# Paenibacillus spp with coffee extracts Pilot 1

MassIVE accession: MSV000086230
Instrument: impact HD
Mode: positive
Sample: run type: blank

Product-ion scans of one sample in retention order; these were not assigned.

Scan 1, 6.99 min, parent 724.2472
228.965 34
380.240 36
409.256 35
438.284 43
467.300 31
519.256 36
525.351 31
679.463 32
685.437 969
686.442 329
687.449 66
721.184 87
722.187 62
724.247 999

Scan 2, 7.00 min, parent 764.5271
724.246 127
724.496 79
724.747 62
744.848 254
745.177 224
745.513 106
745.848 70
750.505 46
761.019 88
761.274 50
761.520 99
761.765 48
762.014 65
764.527 999

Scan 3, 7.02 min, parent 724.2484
214.953 40
254.973 33
467.310 38
467.808 55
519.259 31
685.438 959
686.440 337
687.440 56
700.142 30
721.183 140
721.489 34
722.194 63
724.247 999

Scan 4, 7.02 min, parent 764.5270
723.994 93
724.246 97
724.495 84
724.747 68
744.845 152
745.180 234
745.515 71
749.758 47
750.015 55
761.020 70
761.268 64
761.518 75
761.760 46
764.526 999

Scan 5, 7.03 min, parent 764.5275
723.995 63
724.246 118
724.496 101
724.750 48
744.844 133
745.180 138
745.513 113
760.773 44
761.027 65
761.274 55
761.524 80
762.013 50
762.506 45
764.528 999

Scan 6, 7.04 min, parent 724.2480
409.262 44
554.370 70
557.149 58
558.148 39
563.380 30
587.549 34
685.438 979
686.438 350
687.446 61
700.484 56
721.195 46
721.982 32
722.188 59
724.247 999

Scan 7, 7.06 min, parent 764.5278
723.996 70
724.248 112
724.502 82
724.750 60
744.845 129
745.181 140
745.512 78
750.016 49
760.772 52
761.022 107
761.276 45
761.517 49
762.012 41
764.528 999

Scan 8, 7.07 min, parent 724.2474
104.965 30
214.951 29
467.307 31
557.149 27
612.411 29
669.157 28
685.437 861
686.441 337
687.445 67
721.177 38
721.474 28
722.177 29
724.248 999

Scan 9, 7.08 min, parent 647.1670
184.869 23
214.949 25
237.064 84
238.066 35
239.061 52
284.998 41
286.990 36
299.052 43
301.048 29
355.061 50
356.061 55
357.058 87
358.062 37
647.167 999

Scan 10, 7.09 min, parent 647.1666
73.014 39
237.064 90
238.065 28
239.062 49
284.995 35
286.994 41
299.049 53
301.050 48
355.060 43
356.058 34
357.060 84
358.061 37
361.018 40
647.167 999

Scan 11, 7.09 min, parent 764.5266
723.996 58
724.249 102
724.497 73
724.751 41
744.845 105
745.180 109
745.511 59
749.508 42
749.770 47
760.770 37
761.020 64
761.272 64
761.521 37
764.527 999

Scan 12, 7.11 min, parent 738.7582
519.265 56
723.998 272
724.247 419
724.499 323
724.750 233
724.996 90
725.253 55
735.199 52
735.251 63
735.302 52
735.500 119
736.293 52
737.194 59
738.757 999

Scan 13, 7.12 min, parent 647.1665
184.870 38
225.045 25
228.966 26
237.064 104
284.997 41
286.995 38
299.052 36
300.052 23
301.048 42
355.059 38
356.059 33
357.057 106
358.060 22
647.164 999

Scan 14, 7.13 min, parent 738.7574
239.080 58
281.041 48
299.052 150
359.021 126
723.994 264
724.248 432
724.497 395
724.747 162
735.258 63
735.298 57
736.002 52
736.201 67
736.489 52
738.758 999

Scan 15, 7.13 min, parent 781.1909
223.048 13
299.051 17
355.060 30
356.062 24
357.059 27
647.169 16
738.757 15
764.193 25
764.530 24
764.859 12
778.865 16
779.204 26
779.535 19
781.191 999

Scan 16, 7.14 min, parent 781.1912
223.046 15
284.996 11
299.052 23
355.062 35
356.061 30
357.060 30
359.019 13
361.017 16
738.758 11
764.195 22
764.527 14
778.867 12
779.535 15
781.191 999

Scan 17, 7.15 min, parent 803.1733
136.976 55
285.026 144
359.048 491
360.049 170
361.047 90
467.097 757
468.099 319
469.096 205
470.096 62
541.119 999
542.119 500
543.118 344
544.118 107
615.141 67

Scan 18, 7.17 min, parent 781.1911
223.047 15
284.996 16
299.050 27
300.051 15
301.049 15
355.061 44
356.063 28
357.059 37
359.019 22
360.019 13
361.018 15
373.089 13
764.528 14
781.191 999

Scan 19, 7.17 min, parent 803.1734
136.976 62
285.025 141
359.048 475
360.049 153
361.046 76
467.097 729
468.098 295
469.096 196
470.096 62
541.118 999
542.119 504
543.117 336
544.117 107
615.139 65

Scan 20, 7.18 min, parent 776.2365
223.047 300
225.027 140
281.039 128
284.997 276
299.049 470
341.008 151
355.061 999
356.061 370
357.058 240
359.020 445
360.019 143
371.093 280
429.082 226
430.082 112

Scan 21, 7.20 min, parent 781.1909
223.046 17
225.028 11
284.997 17
299.050 28
300.051 17
301.047 18
355.060 42
356.062 36
357.059 41
358.059 12
359.019 18
360.020 12
361.017 18
781.190 999

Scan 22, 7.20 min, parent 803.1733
136.976 69
285.025 157
359.048 529
360.048 169
361.045 88
467.098 744
468.098 330
469.095 213
470.096 59
541.118 999
542.119 526
543.117 358
544.117 116
615.140 71

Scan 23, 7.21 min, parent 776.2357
223.046 298
225.026 153
281.038 143
284.997 291
299.050 491
300.050 130
341.008 136
355.061 999
356.062 349
357.059 232
359.020 421
360.021 125
371.093 268
429.083 187

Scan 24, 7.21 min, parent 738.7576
149.021 225
167.034 241
225.026 191
239.079 268
281.038 253
299.050 999
300.051 213
355.060 233
359.020 491
415.029 276
429.081 191
724.250 202
724.493 157
738.758 477

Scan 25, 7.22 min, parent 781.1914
223.047 23
284.997 23
299.050 30
300.051 20
301.049 20
355.061 51
356.061 42
357.060 53
358.060 12
359.020 22
360.019 15
361.018 20
373.090 13
781.191 999

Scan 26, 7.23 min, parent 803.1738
136.976 63
285.026 163
359.048 527
360.049 160
361.046 91
467.097 757
468.098 326
469.096 216
470.096 59
541.118 999
542.119 534
543.117 374
544.117 117
615.140 67

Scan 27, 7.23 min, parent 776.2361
223.046 314
225.027 144
281.038 166
284.997 317
299.050 493
300.050 135
341.008 140
355.061 999
356.062 370
357.059 244
359.019 461
360.021 147
371.092 240
429.082 206

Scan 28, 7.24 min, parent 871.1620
285.027 212
359.048 751
360.048 212
361.047 113
467.098 845
468.097 378
469.096 283
541.118 999
542.118 508
543.116 349
544.118 113
783.192 271
784.189 142
803.175 154

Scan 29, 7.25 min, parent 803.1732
136.976 61
285.026 157
359.048 505
360.049 153
361.047 83
467.098 724
468.098 317
469.096 213
470.096 54
541.119 999
542.119 504
543.117 381
544.117 121
615.138 63

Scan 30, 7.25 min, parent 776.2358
223.047 303
225.027 154
281.038 142
284.997 294
299.050 493
300.051 139
341.008 126
355.062 999
356.061 372
357.059 219
359.020 406
360.021 129
371.092 223
429.083 187

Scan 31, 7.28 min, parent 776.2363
223.047 292
225.027 165
281.038 147
284.998 339
299.050 482
300.051 155
341.008 111
355.061 999
356.062 312
357.060 218
359.020 444
360.021 157
371.092 222
429.082 169

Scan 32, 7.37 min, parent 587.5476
104.965 14
172.957 11
176.046 8
176.989 9
184.870 18
186.975 14
214.955 7
228.967 7
519.256 138
520.261 39
521.268 8
584.469 10
585.529 7
587.548 999

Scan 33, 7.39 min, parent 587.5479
104.964 12
172.960 6
176.045 5
184.867 11
186.973 13
254.968 6
284.802 5
519.258 112
520.260 58
521.263 11
585.281 5
585.417 6
585.525 9
587.548 999

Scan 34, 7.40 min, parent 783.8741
738.510 95
738.759 234
739.008 168
739.258 101
764.192 684
764.276 98
764.526 733
764.860 418
765.194 175
765.270 84
765.524 176
781.190 599
782.190 435
783.873 999

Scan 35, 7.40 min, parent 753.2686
685.436 225
724.248 149
724.489 177
738.507 630
738.756 956
739.007 754
739.257 481
739.511 261
749.511 207
749.762 671
750.013 715
750.263 390
750.515 286
753.269 999

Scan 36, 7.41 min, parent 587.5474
90.946 7
104.964 29
172.958 19
176.044 12
181.064 7
184.871 11
186.980 12
200.931 6
519.258 136
520.260 47
521.259 7
584.382 7
585.528 7
587.547 999

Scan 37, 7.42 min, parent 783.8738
721.184 83
738.509 130
738.755 238
739.007 168
739.259 132
739.504 101
764.193 611
764.526 617
764.861 389
765.195 163
765.519 104
781.191 357
782.190 284
783.874 999

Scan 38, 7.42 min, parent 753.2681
685.440 174
738.504 478
738.757 715
739.007 767
739.257 438
739.510 173
749.511 174
749.762 683
750.013 736
750.264 466
750.512 302
750.762 128
751.007 120
753.266 999

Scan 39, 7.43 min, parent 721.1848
184.869 35
237.064 69
239.060 54
240.952 35
355.059 69
356.061 64
357.057 66
438.280 38
685.436 441
700.143 37
717.985 50
718.231 40
719.487 69
721.185 999

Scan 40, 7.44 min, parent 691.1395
172.959 14
186.974 11
214.951 11
223.047 12
225.028 11
299.051 14
300.049 14
301.048 24
355.063 17
357.061 15
358.063 12
687.441 33
688.447 37
691.138 999

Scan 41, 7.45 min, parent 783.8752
721.185 92
724.497 83
738.509 138
738.757 215
739.006 153
739.259 147
764.192 514
764.527 723
764.860 378
765.195 161
765.520 146
781.187 226
782.190 171
783.875 999

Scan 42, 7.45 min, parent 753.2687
685.438 217
724.246 113
738.507 551
738.757 786
739.010 775
739.258 446
739.511 245
749.513 183
749.764 681
750.013 890
750.266 578
750.515 321
750.767 105
753.270 999

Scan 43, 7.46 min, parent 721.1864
237.063 79
238.064 33
239.063 46
355.059 49
356.060 56
357.060 84
359.019 40
360.023 34
361.020 28
431.079 31
685.438 263
700.809 34
719.494 42
721.186 999

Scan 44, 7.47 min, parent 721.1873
237.063 100
238.061 28
239.063 34
299.050 43
355.062 67
356.063 56
357.059 84
359.018 38
360.025 33
361.019 47
431.082 27
685.438 215
719.492 41
721.186 999

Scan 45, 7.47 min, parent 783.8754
721.187 169
738.507 110
738.758 168
739.008 215
739.259 92
739.511 81
764.194 469
764.528 558
764.862 258
765.197 187
765.526 106
781.190 131
782.194 104
783.875 999

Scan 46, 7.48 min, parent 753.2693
685.439 256
738.507 605
738.757 864
739.009 842
739.260 521
739.510 287
739.759 95
749.513 186
749.766 729
750.014 658
750.267 559
750.516 236
750.763 176
753.265 999

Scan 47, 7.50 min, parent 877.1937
359.048 282
360.049 79
433.069 312
434.071 106
435.068 63
467.098 378
468.098 166
469.097 99
541.119 999
542.119 515
543.117 370
544.117 113
615.139 119
616.139 72

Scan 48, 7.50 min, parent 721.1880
223.048 42
237.063 99
238.066 48
239.063 66
355.059 60
356.060 66
357.059 100
359.021 47
360.017 43
361.022 52
612.417 49
685.438 469
719.488 60
721.186 999

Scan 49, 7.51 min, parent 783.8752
721.192 105
738.506 132
738.759 157
739.008 164
739.259 101
764.195 434
764.272 72
764.528 444
764.860 291
765.197 108
765.263 74
765.524 92
781.185 79
783.875 999

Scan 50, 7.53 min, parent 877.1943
359.048 286
360.049 75
433.070 279
434.071 104
435.069 52
467.097 366
468.098 148
469.096 99
541.119 999
542.119 470
543.118 329
544.117 106
615.140 105
616.140 68

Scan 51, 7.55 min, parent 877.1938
359.048 287
360.049 78
433.070 282
434.071 105
435.069 68
467.098 371
468.099 135
469.096 91
541.119 999
542.119 486
543.117 332
544.118 101
615.140 113
616.140 57

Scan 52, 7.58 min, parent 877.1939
359.048 268
360.049 84
433.070 281
434.071 101
435.069 55
467.098 369
468.099 152
469.097 91
541.119 999
542.119 490
543.118 331
544.117 106
615.139 109
616.139 64

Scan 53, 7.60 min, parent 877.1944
359.049 279
360.048 78
433.071 268
434.071 94
435.069 56
467.098 376
468.099 163
469.096 94
541.119 999
542.120 473
543.118 349
544.119 104
615.140 118
616.141 62

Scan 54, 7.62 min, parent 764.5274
685.438 53
723.993 45
724.247 107
724.495 89
724.748 56
749.762 40
750.018 43
750.268 42
753.026 32
753.270 58
761.022 96
761.272 58
761.521 35
764.528 999

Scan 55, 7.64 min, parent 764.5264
685.439 61
723.995 52
724.245 91
724.496 82
749.518 52
749.764 107
750.016 67
750.270 43
753.016 50
753.269 52
761.020 95
761.277 86
761.520 62
764.527 999

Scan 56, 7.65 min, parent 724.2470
496.322 38
519.267 32
685.437 999
686.442 392
687.443 94
724.248 650

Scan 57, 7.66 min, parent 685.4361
90.948 6
104.964 10
184.867 6
186.976 8
240.953 7
519.257 15
647.366 36
648.367 10
683.432 5
685.435 999

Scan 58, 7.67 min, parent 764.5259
685.435 68
723.996 116
724.245 204
724.500 154
749.510 89
749.766 157
750.016 79
753.268 81
753.517 59
760.770 85
761.022 133
761.280 107
761.523 62
764.526 999

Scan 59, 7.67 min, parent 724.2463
525.343 37
685.436 999
686.440 356
687.442 63
724.247 725

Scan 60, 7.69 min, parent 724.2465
519.259 34
685.436 999
686.440 310
687.438 72
724.245 608

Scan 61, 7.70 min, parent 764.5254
685.437 81
723.991 82
724.246 189
724.492 146
724.746 79
749.516 102
749.760 155
750.012 115
750.268 75
753.267 100
761.019 136
761.275 88
761.525 100
764.527 999

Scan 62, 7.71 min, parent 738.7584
519.258 33
554.868 18
723.993 95
724.245 149
724.499 128
724.747 78
724.990 26
735.107 19
735.314 21
735.500 37
736.093 20
736.247 21
736.491 34
738.758 999

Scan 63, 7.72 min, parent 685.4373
64.944 5
104.964 16
172.961 5
184.867 7
186.976 7
214.950 13
240.950 6
519.256 14
647.363 98
648.370 23
649.364 11
685.436 999

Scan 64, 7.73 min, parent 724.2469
254.967 43
647.367 32
685.436 999
686.441 375
687.445 88
700.480 34
721.483 32
724.245 684

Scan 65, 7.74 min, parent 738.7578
254.969 22
467.313 21
519.255 22
641.437 18
670.461 29
723.998 76
724.246 120
724.495 113
724.746 50
725.002 33
735.310 22
735.505 33
736.488 23
738.758 999

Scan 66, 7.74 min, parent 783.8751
647.363 33
738.506 56
738.759 126
739.010 107
739.261 74
739.507 30
750.018 33
764.196 41
764.275 48
764.526 77
780.522 31
781.195 47
781.337 33
783.875 999

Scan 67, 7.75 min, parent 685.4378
104.964 13
172.959 14
176.044 7
184.868 5
186.977 12
214.951 10
228.965 8
240.956 9
519.256 19
647.367 69
648.362 18
649.370 5
685.438 999

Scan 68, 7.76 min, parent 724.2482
685.438 999
686.440 379
687.447 66
724.246 637

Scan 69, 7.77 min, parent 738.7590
467.304 21
519.257 25
525.348 24
641.435 18
723.995 103
724.249 176
724.497 142
724.752 88
725.003 34
725.247 17
735.505 38
736.087 18
736.500 27
738.759 999

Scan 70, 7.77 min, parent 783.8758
738.505 84
738.758 155
739.009 125
739.260 80
739.511 35
749.758 33
764.192 44
764.275 46
764.528 94
781.191 37
781.540 34
781.735 41
782.143 40
783.875 999

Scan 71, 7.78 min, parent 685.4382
148.902 6
172.961 7
176.049 6
186.976 6
214.950 8
228.968 9
240.953 6
254.967 9
519.258 11
520.279 6
647.364 65
648.364 14
683.439 6
685.438 999

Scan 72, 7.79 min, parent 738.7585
447.287 21
467.305 22
519.258 26
583.392 20
723.999 70
724.248 111
724.499 106
724.753 66
725.000 22
735.109 21
735.249 20
735.507 33
736.499 22
738.759 999

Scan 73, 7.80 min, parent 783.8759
738.507 85
738.761 105
739.010 98
739.262 76
739.507 35
753.267 33
764.194 38
764.271 45
764.526 75
781.186 38
781.343 36
781.537 44
782.192 43
783.874 999

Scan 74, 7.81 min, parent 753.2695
685.437 155
686.449 80
738.506 380
738.757 630
739.009 535
739.261 361
739.509 184
749.516 212
749.765 539
750.016 542
750.266 382
750.519 230
750.770 84
753.268 999

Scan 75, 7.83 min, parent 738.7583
409.256 16
438.285 16
519.250 16
554.372 21
670.459 16
723.998 95
724.247 104
724.497 102
724.746 64
724.997 44
735.309 24
735.505 26
736.492 36
738.757 999

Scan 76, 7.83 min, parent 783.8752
738.509 63
738.758 117
739.010 104
739.259 77
739.509 27
764.022 27
764.273 28
764.528 72
780.274 30
780.523 32
781.189 48
781.342 28
782.193 29
783.875 999

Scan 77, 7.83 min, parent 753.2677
685.440 174
686.439 96
738.505 516
738.758 912
739.009 648
739.259 461
739.513 194
749.517 211
749.766 544
750.016 676
750.264 430
750.513 204
750.766 100
753.268 999

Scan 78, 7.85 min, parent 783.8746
738.505 67
738.755 102
739.010 105
739.258 78
739.508 32
764.270 38
764.526 62
764.781 29
780.037 37
780.523 40
781.187 72
781.739 30
782.187 55
783.875 999

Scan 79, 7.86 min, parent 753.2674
685.441 108
686.440 110
738.509 504
738.758 808
739.008 757
739.261 445
739.506 230
749.512 162
749.765 505
750.015 579
750.263 537
750.516 209
750.757 87
753.268 999

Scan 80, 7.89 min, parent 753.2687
685.437 137
686.445 56
738.507 438
738.759 769
739.006 666
739.257 344
739.507 127
749.514 147
749.763 576
750.015 548
750.268 325
750.511 145
750.768 51
753.269 999

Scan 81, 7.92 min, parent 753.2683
685.438 225
686.440 71
738.507 502
738.760 711
739.009 540
739.259 276
739.506 158
749.513 153
749.765 550
750.015 518
750.266 366
750.513 163
750.768 88
753.268 999

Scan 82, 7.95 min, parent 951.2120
359.048 72
433.069 327
434.069 117
435.067 75
467.097 320
468.097 123
507.091 139
541.118 999
542.119 489
543.117 331
544.117 111
615.138 202
616.138 139
617.137 104

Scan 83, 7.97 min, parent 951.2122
433.069 341
434.071 116
435.067 69
467.097 270
468.097 107
469.095 83
507.089 116
541.118 999
542.119 441
543.116 314
544.117 106
615.137 206
616.138 108
617.136 86

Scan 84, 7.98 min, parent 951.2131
433.070 346
434.071 121
435.069 76
467.098 307
468.098 110
469.095 79
507.091 126
541.119 999
542.120 463
543.117 341
544.117 113
615.138 208
616.140 117
617.139 82

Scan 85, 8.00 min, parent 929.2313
284.996 51
299.050 80
355.060 229
356.061 129
357.059 120
359.020 80
360.022 58
371.093 69
372.095 50
373.088 55
429.082 48
430.083 54
431.080 52
929.230 999

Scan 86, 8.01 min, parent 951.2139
433.070 358
434.071 119
435.069 76
467.098 296
468.098 116
469.097 80
507.091 115
541.119 999
542.120 462
543.118 340
544.118 114
615.140 203
616.141 112
617.137 80

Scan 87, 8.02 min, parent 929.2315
223.048 54
284.997 58
299.051 107
355.061 280
356.061 191
357.060 156
359.020 112
360.020 63
361.018 64
371.092 83
372.092 51
429.082 61
430.083 52
929.231 999

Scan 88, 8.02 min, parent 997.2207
433.070 479
434.072 155
467.097 290
468.098 114
507.090 178
541.119 999
542.120 481
543.117 353
615.140 235
616.139 143
929.231 715
930.232 572
931.230 531
932.230 295

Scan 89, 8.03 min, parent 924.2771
223.046 183
284.998 175
299.051 318
341.010 104
355.061 999
356.062 345
357.059 232
359.020 377
360.019 106
371.092 338
372.095 115
429.084 333
430.081 108
445.115 106

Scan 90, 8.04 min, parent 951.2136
433.070 373
434.072 133
435.068 77
467.098 325
468.098 115
469.097 85
507.091 112
541.119 999
542.120 493
543.118 364
544.117 100
615.140 194
616.138 116
617.138 80

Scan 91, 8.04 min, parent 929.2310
223.048 59
284.996 71
299.050 121
300.051 51
355.062 270
356.063 142
357.059 172
359.020 112
360.019 81
371.093 95
372.094 53
429.084 77
431.080 51
929.231 999
